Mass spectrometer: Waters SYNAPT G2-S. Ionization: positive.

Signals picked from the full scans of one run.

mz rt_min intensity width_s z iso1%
236.168 10.01 9.9e2 81 - -
813.640 10.01 8.3e2 23 - -
466.317 10.01 7.1e2 16 - -
251.125 10.01 5.2e2 124 - -
176.118 10.01 4.9e2 28 - -
844.704 10.01 4.8e2 111 - -
295.152 10.01 3.0e2 48 - -
171.063 10.01 2.9e2 56 - -
167.093 10.01 2.5e2 33 - -
245.099 10.06 1.1e3 223 - -
827.672 10.06 6.8e2 80 - -
601.520 10.06 5.2e2 84 - -
842.705 10.06 4.0e2 23 - -
794.722 10.06 3.3e2 48 - -
192.113 10.06 3.2e2 108 - -
845.730 10.06 3.1e2 24 - -
271.168 10.06 2.1e2 20 - -
829.685 10.14 8.8e2 79 - -
843.717 10.14 4.8e2 41 - -
740.677 10.14 3.5e2 39 - -
155.154 10.14 3.0e2 64 - -
228.234 10.14 2.2e2 20 - -
284.296 10.20 6.2e2 24 - -
757.628 10.20 3.9e2 84 - -
566.885 10.20 2.9e2 28 - -
178.159 10.20 2.7e2 134 - -
139.087 10.26 4.6e2 99 - -
180.114 10.26 3.1e2 88 - -
591.384 10.26 2.9e2 36 - -
846.714 10.26 2.9e2 44 - -
231.082 10.26 2.6e2 52 - -
764.679 10.26 2.5e2 36 - -
167.119 10.26 2.4e2 98 - -
281.173 10.26 2.1e2 36 - -
801.694 10.26 1.9e2 75 - -
192.138 10.34 2.5e2 21 - -
270.977 10.34 2.5e2 39 - -
816.673 10.39 6.0e2 100 - -
738.658 10.39 5.7e2 120 - -
144.081 10.39 5.7e2 175 - -
577.373 10.39 4.9e2 31 - -
200.237 10.39 3.8e2 44 - -
221.075 10.39 3.1e2 194 - -
413.321 10.39 2.2e2 28 - -
745.591 10.47 7.7e2 75 - -
746.623 10.47 5.1e2 39 - -
740.670 10.47 4.1e2 131 1 52
814.628 10.47 4.0e2 47 - -
207.110 10.47 3.5e2 92 - -
194.129 10.47 3.0e2 56 - -
106.951 10.47 2.7e2 28 - -
775.615 10.47 2.6e2 72 - -
164.144 10.47 2.6e2 103 - -
661.474 10.47 2.6e2 16 - -
259.094 10.47 2.0e2 20 - -
163.098 10.53 6.6e2 271 - -
291.156 10.53 4.7e2 28 - -
149.023 10.53 4.6e2 43 - -
769.595 10.53 2.7e2 28 - -
188.119 10.53 2.6e2 28 - -
813.704 10.53 2.5e2 23 - -
179.118 10.53 2.4e2 52 - -
774.643 10.53 2.1e2 41 - -
815.669 10.61 1.3e3 60 - -
166.097 10.61 7.6e2 211 - -
746.634 10.61 5.2e2 28 - -
844.737 10.61 5.1e2 31 - -
770.635 10.61 4.3e2 51 - -
817.665 10.61 3.5e2 52 - -
229.155 10.61 2.2e2 31 - -
177.138 10.61 1.6e2 36 - -
840.716 10.61 1.5e2 23 - -
553.381 10.66 1.6e3 12 - -
343.130 10.66 1.1e3 20 - -
550.902 10.66 1.0e3 15 - -
843.692 10.66 9.8e2 23 - -
759.649 10.66 9.4e2 36 - -
605.403 10.66 6.8e2 12 - -
840.644 10.66 5.1e2 67 - -
848.677 10.66 4.4e2 115 - -
235.129 10.66 3.8e2 186 - -
813.688 10.66 3.0e2 68 - -
295.150 10.66 2.8e2 20 - -
262.112 10.66 2.8e2 16 - -
349.182 10.66 2.5e2 67 - -
326.377 10.66 2.3e2 51 - -
295.188 10.66 2.2e2 59 - -
200.184 10.66 2.1e2 88 - -
125.083 10.72 1.9e3 239 - -
577.520 10.72 8.6e2 28 - -
285.131 10.72 5.9e2 100 - -
830.689 10.72 5.2e2 56 - -
149.082 10.72 4.8e2 52 - -
317.120 10.72 4.2e2 136 - -
746.592 10.72 4.0e2 23 - -
800.668 10.72 3.1e2 67 - -
271.167 10.72 2.8e2 59 - -
174.103 10.72 2.5e2 43 - -
838.753 10.72 2.5e2 24 - -
793.707 10.80 1.1e3 103 - -
430.914 10.80 5.0e2 41 - -
771.607 10.80 4.8e2 52 - -
155.155 10.80 4.3e2 170 - -
311.126 10.86 2.0e3 20 - -
305.157 10.86 6.6e2 49 - -
139.098 10.86 4.2e2 159 - -
817.675 10.86 3.7e2 87 - -
333.102 10.86 3.4e2 39 - -
227.124 10.86 3.2e2 51 - -
623.499 10.86 2.6e2 80 - -
138.091 10.86 2.3e2 47 - -
389.250 10.86 1.9e2 47 - -
241.104 10.86 1.7e2 16 - -
166.119 10.86 1.6e2 32 - -
582.901 10.93 4.0e2 20 - -
841.658 10.93 3.4e2 28 - -
844.750 10.93 3.1e2 55 - -
842.719 10.93 2.9e2 24 - -
352.897 10.93 2.8e2 23 - -
329.229 10.93 2.7e2 64 - -
180.102 10.93 2.5e2 139 - -
180.066 10.93 2.4e2 55 - -
836.687 10.93 2.3e2 32 - -
299.181 10.93 2.2e2 52 - -
213.147 10.99 5.7e2 87 - -
150.128 10.99 5.0e2 236 - -
221.116 10.99 3.3e2 44 - -
754.695 10.99 3.2e2 41 - -
764.672 10.99 2.8e2 28 - -
550.628 10.99 2.7e2 88 - -
521.451 10.99 2.5e2 51 - -
787.620 11.07 1.3e3 75 1 49
271.151 11.07 1.0e3 80 - -
825.678 11.07 8.8e2 15 - -
842.692 11.07 7.8e2 64 - -
802.657 11.07 4.8e2 111 - -
771.601 11.07 4.2e2 91 - -
279.190 11.07 3.6e2 23 - -
135.092 11.07 3.2e2 167 - -
231.142 11.07 2.9e2 39 - -
815.632 11.07 2.7e2 39 - -
718.605 11.07 2.7e2 51 - -
836.675 11.07 2.4e2 67 - -
814.697 11.07 1.9e2 60 - -
258.139 11.07 1.7e2 44 - -
178.134 11.13 3.5e2 103 - -
291.193 11.13 3.4e2 67 - -
611.182 11.13 2.9e2 44 - -
304.298 11.13 2.2e2 41 - -
810.705 11.13 2.0e2 41 - -
191.117 11.13 1.9e2 36 - -
611.422 11.18 6.3e2 12 - -
759.633 11.18 4.6e2 52 - -
167.080 11.18 3.3e2 91 - -
770.630 11.18 3.2e2 119 - -
295.154 11.18 2.6e2 32 - -
166.109 11.18 2.3e2 75 - -
214.251 11.18 1.7e2 32 - -
178.122 11.26 3.3e2 60 - -
671.571 11.26 3.0e2 39 - -
659.593 11.26 2.8e2 79 - -
751.652 11.26 2.7e2 104 - -
263.160 11.26 2.2e2 24 - -
283.223 11.26 2.2e2 44 - -
759.580 11.26 2.2e2 24 - -
133.086 11.26 1.7e2 31 - -
843.701 11.32 1.3e3 124 - -
772.612 11.32 9.5e2 21 - -
130.065 11.32 5.4e2 192 - -
589.485 11.32 2.8e2 32 - -
455.312 11.32 2.4e2 16 - -
774.657 11.32 2.3e2 24 - -
152.062 11.32 2.2e2 36 - -
243.119 11.40 6.7e2 55 - -
247.169 11.40 5.7e2 16 - -
126.078 11.40 4.9e2 28 - -
789.628 11.40 3.7e2 96 - -
495.440 11.40 3.6e2 32 - -
257.099 11.40 3.5e2 21 - -
180.113 11.40 3.3e2 135 - -
309.167 11.40 2.9e2 56 - -
188.119 11.40 2.5e2 44 - -
758.632 11.40 2.4e2 31 - -
157.083 11.40 2.3e2 95 - -
839.740 11.40 2.0e2 39 - -
829.692 11.45 8.2e2 52 - -
575.505 11.45 6.5e2 32 - -
816.655 11.45 3.5e2 31 - -
299.110 11.45 3.4e2 167 - -
369.351 11.45 3.0e2 64 - -
161.108 11.45 2.7e2 95 - -
759.597 11.45 2.4e2 47 - -
126.067 11.45 2.2e2 79 - -
687.478 11.53 1.2e3 28 - -
220.110 11.53 3.7e2 75 - -
287.145 11.53 3.3e2 72 - -
604.535 11.53 2.7e2 75 - -
375.213 11.53 2.5e2 20 - -
293.209 11.53 2.2e2 32 - -
163.123 11.53 2.1e2 28 - -
